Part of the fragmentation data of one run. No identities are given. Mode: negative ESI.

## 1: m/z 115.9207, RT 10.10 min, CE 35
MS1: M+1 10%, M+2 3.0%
+++ [above 50% of base peak]	99.9251	115.9199
+ [below 10%]	83.9302

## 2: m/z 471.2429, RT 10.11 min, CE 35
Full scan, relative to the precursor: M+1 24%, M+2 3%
+++ [above 50% of base peak]	471.2398
++ [10-50%]	96.9594

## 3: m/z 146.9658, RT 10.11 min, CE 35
+++ [above 50% of base peak]	61.9878
++ [10-50%]	102.9313	102.9371
+ [below 10%]	89.0237	100.9330	77.9508	146.9648	55.0205

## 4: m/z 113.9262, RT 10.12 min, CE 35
+++ [above 50% of base peak]	113.9255	97.9307
+ [below 10%]	51.2238	87.3843	61.1026	91.3889	50.3880	71.5259	63.4778

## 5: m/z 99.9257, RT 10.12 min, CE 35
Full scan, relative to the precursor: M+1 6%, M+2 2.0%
+++ [above 50% of base peak]	99.9252
+ [below 10%]	83.2443	83.7623	85.0514	51.6497	72.2403	56.9048	50.4169

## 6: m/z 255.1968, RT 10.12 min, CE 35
+++ [above 50% of base peak]	255.1954
++ [10-50%]	74.0241	96.9594
+ [below 10%]	154.0289	68.9902	121.9119	164.9298	140.8866	81.0759	94.8882	141.0738

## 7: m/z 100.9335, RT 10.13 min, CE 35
+++ [above 50% of base peak]	100.9326
++ [10-50%]	83.0520	65.9385	83.9302

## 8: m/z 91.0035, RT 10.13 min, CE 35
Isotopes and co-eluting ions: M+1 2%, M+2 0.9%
+++ [above 50% of base peak]	82.5658	69.5209	64.0815

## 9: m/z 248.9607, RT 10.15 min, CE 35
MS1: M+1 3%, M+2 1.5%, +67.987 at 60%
+++ [above 50% of base peak]	112.9849
+ [below 10%]	205.1584	79.9567	177.1511	92.9195	172.9571	108.0209	165.1605	116.0184	167.1290	169.0639	183.0595

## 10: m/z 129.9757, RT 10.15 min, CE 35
+++ [above 50% of base peak]	61.9878
+ [below 10%]	97.9307	88.0397	104.9101	113.9022	61.0411	53.0352

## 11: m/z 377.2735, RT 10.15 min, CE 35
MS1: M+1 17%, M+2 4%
+++ [above 50% of base peak]	78.9583	292.9807
++ [10-50%]	96.9594	112.9849	313.2360	116.9276	61.0040	329.9271	104.9525	127.9035

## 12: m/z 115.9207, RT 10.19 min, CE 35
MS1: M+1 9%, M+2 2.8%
+++ [above 50% of base peak]	99.9251	115.9199
+ [below 10%]	83.9303

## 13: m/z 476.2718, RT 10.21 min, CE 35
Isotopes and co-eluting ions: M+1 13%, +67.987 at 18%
+++ [above 50% of base peak]	476.2697	408.2817
+ [below 10%]	430.3039	78.9585	407.2778	344.2656	171.0055	52.9183	430.2627	100.9328	346.2819	279.2309	152.9948	340.1999

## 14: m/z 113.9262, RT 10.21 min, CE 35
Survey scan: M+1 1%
+++ [above 50% of base peak]	97.9307	113.9255
+ [below 10%]	56.0315

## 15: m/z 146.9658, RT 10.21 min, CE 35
+++ [above 50% of base peak]	61.9878	102.9313
+ [below 10%]	100.9328	102.9371	89.0239	129.9845	127.1160	141.9250	85.9286

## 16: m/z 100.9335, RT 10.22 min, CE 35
+++ [above 50% of base peak]	100.9329	57.1068
++ [10-50%]	82.2553	50.1143	50.1074

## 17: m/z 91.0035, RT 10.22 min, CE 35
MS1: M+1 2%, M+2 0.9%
+++ [above 50% of base peak]	68.1100	50.8536	79.7038	75.7358

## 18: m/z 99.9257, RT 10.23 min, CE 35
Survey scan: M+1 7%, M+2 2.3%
+++ [above 50% of base peak]	99.9251
+ [below 10%]	54.2943	66.1519	51.7287	76.8008	54.1548

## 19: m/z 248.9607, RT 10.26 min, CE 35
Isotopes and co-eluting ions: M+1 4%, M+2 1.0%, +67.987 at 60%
+++ [above 50% of base peak]	112.9849
+ [below 10%]	92.9193	79.9566	108.0209	221.1171	211.0258	205.1583	120.1245	246.9853	57.9579

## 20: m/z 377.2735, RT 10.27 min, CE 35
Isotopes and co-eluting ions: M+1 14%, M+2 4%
+++ [above 50% of base peak]	78.9584	104.9532	292.9808
++ [10-50%]	100.9328	96.9593	241.2162	292.1926	146.8140	342.0893

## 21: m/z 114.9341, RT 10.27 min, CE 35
+++ [above 50% of base peak]	97.9307	114.9333
+ [below 10%]	51.0783	82.9223

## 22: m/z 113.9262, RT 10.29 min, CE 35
+++ [above 50% of base peak]	97.9307	113.9255
+ [below 10%]	63.0228	85.8776	64.8932

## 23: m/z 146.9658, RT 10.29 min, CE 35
+++ [above 50% of base peak]	61.9878
++ [10-50%]	102.9313
+ [below 10%]	102.9370	100.9329	146.9647

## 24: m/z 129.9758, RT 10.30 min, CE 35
+++ [above 50% of base peak]	61.9878
++ [10-50%]	88.0396
+ [below 10%]	98.9385	97.9303	60.9158	87.9184

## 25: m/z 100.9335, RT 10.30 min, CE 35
+++ [above 50% of base peak]	100.9330
++ [10-50%]	69.0176	54.0684	55.0330

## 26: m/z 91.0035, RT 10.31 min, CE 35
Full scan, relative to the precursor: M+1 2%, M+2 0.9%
+++ [above 50% of base peak]	64.3887	77.9614	68.3526	75.2370	54.1134	69.2742

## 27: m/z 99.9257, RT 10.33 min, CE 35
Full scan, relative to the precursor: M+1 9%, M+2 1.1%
+++ [above 50% of base peak]	99.9252
+ [below 10%]	64.4768	94.8968	51.0873	90.7147	81.5420	84.6663

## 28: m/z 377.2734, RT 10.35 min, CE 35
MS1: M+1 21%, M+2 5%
+++ [above 50% of base peak]	104.9531	78.9583	309.1703	96.9594	100.9328	241.1811
++ [10-50%]	241.2161	319.8815	367.8198	172.0038	112.9850	101.0829	204.7928	236.7720

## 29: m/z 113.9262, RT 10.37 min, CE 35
+++ [above 50% of base peak]	97.9307	113.9255
+ [below 10%]	67.7545	69.3296	78.6693	55.4214	50.2962

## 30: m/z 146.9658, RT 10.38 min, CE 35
+++ [above 50% of base peak]	61.9878	102.9313
+ [below 10%]	100.9329	100.9250

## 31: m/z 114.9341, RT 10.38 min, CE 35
+++ [above 50% of base peak]	114.9333	97.9306
+ [below 10%]	61.0030	86.0952

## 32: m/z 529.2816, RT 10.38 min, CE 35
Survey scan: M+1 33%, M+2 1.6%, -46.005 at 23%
+++ [above 50% of base peak]	100.9330	493.2223	130.9434	96.9594	449.3076	325.1832
++ [10-50%]	471.2403	101.9329	212.1276	176.9953	74.0241	403.1044	470.2062	61.0001

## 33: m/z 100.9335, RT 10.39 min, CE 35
+++ [above 50% of base peak]	100.9328
++ [10-50%]	76.9034	62.0677

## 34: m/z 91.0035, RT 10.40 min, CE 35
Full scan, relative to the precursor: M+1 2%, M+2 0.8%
+++ [above 50% of base peak]	78.5496	56.9503	64.9467	51.8758

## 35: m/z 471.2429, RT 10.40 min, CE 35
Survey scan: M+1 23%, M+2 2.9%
+++ [above 50% of base peak]	471.2399
++ [10-50%]	96.9594

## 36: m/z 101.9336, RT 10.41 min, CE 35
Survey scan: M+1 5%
+++ [above 50% of base peak]	58.8067	81.7297	84.5545	89.1724	67.7472

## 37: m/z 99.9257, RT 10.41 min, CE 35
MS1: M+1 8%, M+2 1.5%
+++ [above 50% of base peak]	99.9251
+ [below 10%]	51.8750	62.0401	52.5071	61.2531	82.6868	74.3263	78.7849	75.6923

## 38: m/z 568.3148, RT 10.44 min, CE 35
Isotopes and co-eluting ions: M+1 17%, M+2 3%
+++ [above 50% of base peak]	100.9330	130.9434
++ [10-50%]	101.9331	131.9434
+ [below 10%]	115.9198	295.2259	508.3391	112.9848	500.3104	283.2625	364.2175	271.2265	296.2293	500.2704

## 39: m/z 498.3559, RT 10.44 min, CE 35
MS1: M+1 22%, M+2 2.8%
+++ [above 50% of base peak]	301.2158
++ [10-50%]	257.2263
+ [below 10%]	214.0475	61.9878	140.0109	203.1796	78.9585	196.0366	152.9947	79.9566

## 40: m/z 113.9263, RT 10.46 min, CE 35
+++ [above 50% of base peak]	97.9307	113.9255
+ [below 10%]	70.0942	63.8856

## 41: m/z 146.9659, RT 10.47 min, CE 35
+++ [above 50% of base peak]	61.9878	102.9313
++ [10-50%]	102.9371
+ [below 10%]	100.9328	101.9234	106.8902

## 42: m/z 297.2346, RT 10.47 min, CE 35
+++ [above 50% of base peak]	183.0111
++ [10-50%]	184.0189
+ [below 10%]	197.0265	279.2204	198.0345	170.0033	79.9566

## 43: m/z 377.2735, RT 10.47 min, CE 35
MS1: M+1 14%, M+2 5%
+++ [above 50% of base peak]	96.9594	78.9585	319.2266	104.9533	176.8960	112.9849	158.9382	100.9328	285.1471
++ [10-50%]	309.1701

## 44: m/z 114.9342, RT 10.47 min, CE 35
+++ [above 50% of base peak]	114.9333	97.9306
+ [below 10%]	79.9738	95.9735

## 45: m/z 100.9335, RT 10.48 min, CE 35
+++ [above 50% of base peak]	100.9328
++ [10-50%]	83.9302	99.0260

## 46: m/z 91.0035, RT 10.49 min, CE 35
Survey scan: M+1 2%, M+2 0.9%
+++ [above 50% of base peak]	50.4011	56.9256	57.6961	56.1666	57.3739	55.3873

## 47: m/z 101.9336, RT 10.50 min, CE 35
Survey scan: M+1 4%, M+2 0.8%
+++ [above 50% of base peak]	52.3074	50.4024	62.0074

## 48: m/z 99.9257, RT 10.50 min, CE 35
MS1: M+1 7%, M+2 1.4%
+++ [above 50% of base peak]	99.9251
+ [below 10%]	60.4377	54.3268	57.1452	50.8988	94.8270	54.1060

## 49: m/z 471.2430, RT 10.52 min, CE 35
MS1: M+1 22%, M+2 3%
+++ [above 50% of base peak]	471.2399
++ [10-50%]	96.9594

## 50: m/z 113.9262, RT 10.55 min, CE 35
+++ [above 50% of base peak]	97.9307	113.9255
+ [below 10%]	54.0748	60.9665

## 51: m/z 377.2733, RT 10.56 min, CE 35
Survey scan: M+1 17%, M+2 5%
+++ [above 50% of base peak]	78.9583	104.9531	96.9594
++ [10-50%]	270.3298	57.9076	112.9848	186.0281	69.0520

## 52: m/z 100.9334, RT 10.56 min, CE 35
+++ [above 50% of base peak]	100.9328	59.6757	51.6992	81.4740	92.5825

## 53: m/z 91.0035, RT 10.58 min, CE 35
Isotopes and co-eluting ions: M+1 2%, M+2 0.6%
+++ [above 50% of base peak]	86.2211	57.0053	71.8043

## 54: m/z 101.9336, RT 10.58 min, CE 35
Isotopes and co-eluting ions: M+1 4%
+++ [above 50% of base peak]	50.4019	82.3735	56.0967	77.1825	59.0760	91.3669

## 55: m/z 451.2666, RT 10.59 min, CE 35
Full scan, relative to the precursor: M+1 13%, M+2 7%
+++ [above 50% of base peak]	254.2194
++ [10-50%]	253.2160	451.2633	283.2632
+ [below 10%]	355.3204	100.9328	96.9595	381.3351	78.9585	214.0472	363.3248	140.0110	152.9949	130.9434

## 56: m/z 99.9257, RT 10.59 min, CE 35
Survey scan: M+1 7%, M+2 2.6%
+++ [above 50% of base peak]	99.9251
+ [below 10%]	67.1062	69.0515	80.1256	97.9877	57.5981

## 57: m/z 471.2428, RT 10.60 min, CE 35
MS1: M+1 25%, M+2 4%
+++ [above 50% of base peak]	471.2399
++ [10-50%]	96.9594

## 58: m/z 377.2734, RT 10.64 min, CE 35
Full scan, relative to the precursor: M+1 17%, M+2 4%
+++ [above 50% of base peak]	104.9530	78.9584
++ [10-50%]	359.1512	52.9557	157.1160	100.9328	91.1181

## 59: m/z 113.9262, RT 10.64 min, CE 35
+++ [above 50% of base peak]	97.9307	113.9255
+ [below 10%]	54.9311	61.0439

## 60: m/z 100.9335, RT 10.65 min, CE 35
+++ [above 50% of base peak]	100.9329
++ [10-50%]	51.0586	82.9952

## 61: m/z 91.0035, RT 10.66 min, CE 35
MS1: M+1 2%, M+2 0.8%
+++ [above 50% of base peak]	69.0049	50.0561	62.0543	80.0681	58.9902

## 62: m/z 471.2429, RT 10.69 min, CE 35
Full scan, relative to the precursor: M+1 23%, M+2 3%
+++ [above 50% of base peak]	471.2399
++ [10-50%]	96.9594

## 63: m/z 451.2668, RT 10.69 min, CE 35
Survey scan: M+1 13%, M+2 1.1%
+++ [above 50% of base peak]	254.2195
++ [10-50%]	451.2638	253.2162
+ [below 10%]	196.0370	78.9585	140.0110	283.2631	197.0406	214.0475	152.9949

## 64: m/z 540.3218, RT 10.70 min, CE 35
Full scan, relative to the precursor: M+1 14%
+++ [above 50% of base peak]	480.2978	253.2161	254.2195
++ [10-50%]	255.2220	479.2951
+ [below 10%]	478.2919	224.0683	78.9585	225.0720	226.0727	152.9950	168.0421	242.0786	460.3052

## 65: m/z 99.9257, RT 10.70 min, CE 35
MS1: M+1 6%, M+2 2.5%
+++ [above 50% of base peak]	99.9251
+ [below 10%]	86.6576	54.2805	76.0434	60.2862	57.2225	57.2625	53.5183	59.5677	78.6043	56.9775	55.2509

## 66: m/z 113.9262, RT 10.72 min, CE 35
+++ [above 50% of base peak]	97.9307	113.9255
+ [below 10%]	99.1870	83.8220	65.6753	50.2840	54.0532	79.5351	53.5602

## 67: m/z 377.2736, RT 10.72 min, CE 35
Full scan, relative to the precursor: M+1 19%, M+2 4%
+++ [above 50% of base peak]	78.9584	96.9594	205.8418

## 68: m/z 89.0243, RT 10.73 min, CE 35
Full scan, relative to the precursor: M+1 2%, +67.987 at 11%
+++ [above 50% of base peak]	89.0238
+ [below 10%]	51.9677

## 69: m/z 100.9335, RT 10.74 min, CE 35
+++ [above 50% of base peak]	100.9329
++ [10-50%]	63.0728	80.8899

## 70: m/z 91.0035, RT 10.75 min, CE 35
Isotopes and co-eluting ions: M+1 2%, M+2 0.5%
+++ [above 50% of base peak]	52.0691	72.2725	50.5748	52.6298	52.5784	78.7054	55.7727	53.6112	66.2473	52.2832

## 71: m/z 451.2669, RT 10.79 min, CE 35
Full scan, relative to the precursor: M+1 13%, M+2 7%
+++ [above 50% of base peak]	254.2195
++ [10-50%]	451.2635	253.2162	283.2632
+ [below 10%]	196.0368	78.9585	96.9595	140.0109	381.3353	363.3239	87.0444	197.0403	214.0474	167.0104

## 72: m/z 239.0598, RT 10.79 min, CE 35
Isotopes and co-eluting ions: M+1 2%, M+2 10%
+++ [above 50% of base peak]	223.0272	195.1380
++ [10-50%]	102.9560
+ [below 10%]	91.0213	179.1068	148.8140	167.1432

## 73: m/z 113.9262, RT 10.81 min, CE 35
+++ [above 50% of base peak]	97.9307	113.9255
+ [below 10%]	103.2674	56.4345	109.2486	66.1627	55.0593	51.5071	60.2246

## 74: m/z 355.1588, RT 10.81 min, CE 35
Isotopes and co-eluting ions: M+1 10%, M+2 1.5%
+++ [above 50% of base peak]	355.1565	116.9278
++ [10-50%]	100.9330	84.9381	99.9251
+ [below 10%]	311.1668	327.2889	293.1557	327.2524	225.2206	337.1456	86.9537	297.1525	88.0396

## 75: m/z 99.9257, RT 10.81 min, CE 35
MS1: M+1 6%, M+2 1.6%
+++ [above 50% of base peak]	99.9251
+ [below 10%]	78.2682	62.3971	61.8652	71.5889	66.0429	55.1552

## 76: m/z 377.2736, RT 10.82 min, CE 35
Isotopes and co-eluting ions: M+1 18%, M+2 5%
+++ [above 50% of base peak]	78.9584
++ [10-50%]	333.2772	104.9532	309.1725	78.9849	96.9596	90.0604	340.0377	59.9928	252.2352	181.9434	215.2436

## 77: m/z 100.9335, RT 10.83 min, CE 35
+++ [above 50% of base peak]	100.9328	83.9301

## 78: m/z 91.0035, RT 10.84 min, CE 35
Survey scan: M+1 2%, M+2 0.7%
+++ [above 50% of base peak]	63.7795	72.4782	60.2788	54.5826	51.4146

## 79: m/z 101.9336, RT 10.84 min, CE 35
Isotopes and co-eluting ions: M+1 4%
+++ [above 50% of base peak]	64.1021	89.7319	57.5988	63.0171	56.7322	51.6692	68.2834	62.7236	63.3190	63.4859

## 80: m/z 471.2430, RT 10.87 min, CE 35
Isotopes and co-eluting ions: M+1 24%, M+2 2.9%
+++ [above 50% of base peak]	471.2399
++ [10-50%]	96.9594

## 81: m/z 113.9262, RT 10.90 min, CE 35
+++ [above 50% of base peak]	97.9307	113.9255
+ [below 10%]	69.9365	61.8493	75.7022	75.2650

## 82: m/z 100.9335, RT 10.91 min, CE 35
+++ [above 50% of base peak]	100.9327
++ [10-50%]	83.9301

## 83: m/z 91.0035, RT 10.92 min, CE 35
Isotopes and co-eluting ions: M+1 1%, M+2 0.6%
+++ [above 50% of base peak]	83.5542	67.4586	86.6282

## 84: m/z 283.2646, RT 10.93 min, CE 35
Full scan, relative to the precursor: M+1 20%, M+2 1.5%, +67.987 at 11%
+++ [above 50% of base peak]	283.2629
+ [below 10%]	173.4666

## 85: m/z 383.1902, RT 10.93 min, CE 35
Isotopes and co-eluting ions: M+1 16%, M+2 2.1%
+++ [above 50% of base peak]	383.1877	116.9278
++ [10-50%]	100.9330	84.9381
+ [below 10%]	99.9252	339.1982	321.1875	355.3206	365.1783	253.2522	83.9302	86.9537	127.9562	325.1830

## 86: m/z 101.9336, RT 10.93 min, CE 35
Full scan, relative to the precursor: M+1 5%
+++ [above 50% of base peak]	76.8864	65.0907	99.9876	50.0309

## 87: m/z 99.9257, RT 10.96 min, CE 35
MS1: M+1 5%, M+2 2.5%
+++ [above 50% of base peak]	99.9251
+ [below 10%]	75.2935	95.1684	87.8613	54.2108	69.4469	71.8301	75.3537

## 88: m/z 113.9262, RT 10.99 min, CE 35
+++ [above 50% of base peak]	97.9307	113.9255
+ [below 10%]	87.9074	111.9821	87.8860	72.1042	81.0095

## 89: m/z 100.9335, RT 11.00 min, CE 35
+++ [above 50% of base peak]	100.9329
++ [10-50%]	72.3413	54.2907

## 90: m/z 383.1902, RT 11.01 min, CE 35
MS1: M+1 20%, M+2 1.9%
+++ [above 50% of base peak]	383.1877	116.9278
++ [10-50%]	100.9330	84.9381
+ [below 10%]	99.9251	339.1981	355.3194	321.1874	365.1777	83.9303	253.2520	325.1830	86.9536

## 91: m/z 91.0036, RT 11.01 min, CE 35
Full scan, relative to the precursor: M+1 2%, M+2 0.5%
+++ [above 50% of base peak]	66.4477	75.1318	64.2619	56.7891	72.1280	63.5875	65.0911	65.3784	83.9232	53.8769	72.1360	52.4871	61.2442

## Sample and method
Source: Homo sapiens
MS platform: Thermo Fusion Tribrid Orbitrap
Treatment: none (non-IBD control)
Material: colon biopsy
Clinical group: non-IBD control
Run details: factor: Control; sample source: Biopsy
Project: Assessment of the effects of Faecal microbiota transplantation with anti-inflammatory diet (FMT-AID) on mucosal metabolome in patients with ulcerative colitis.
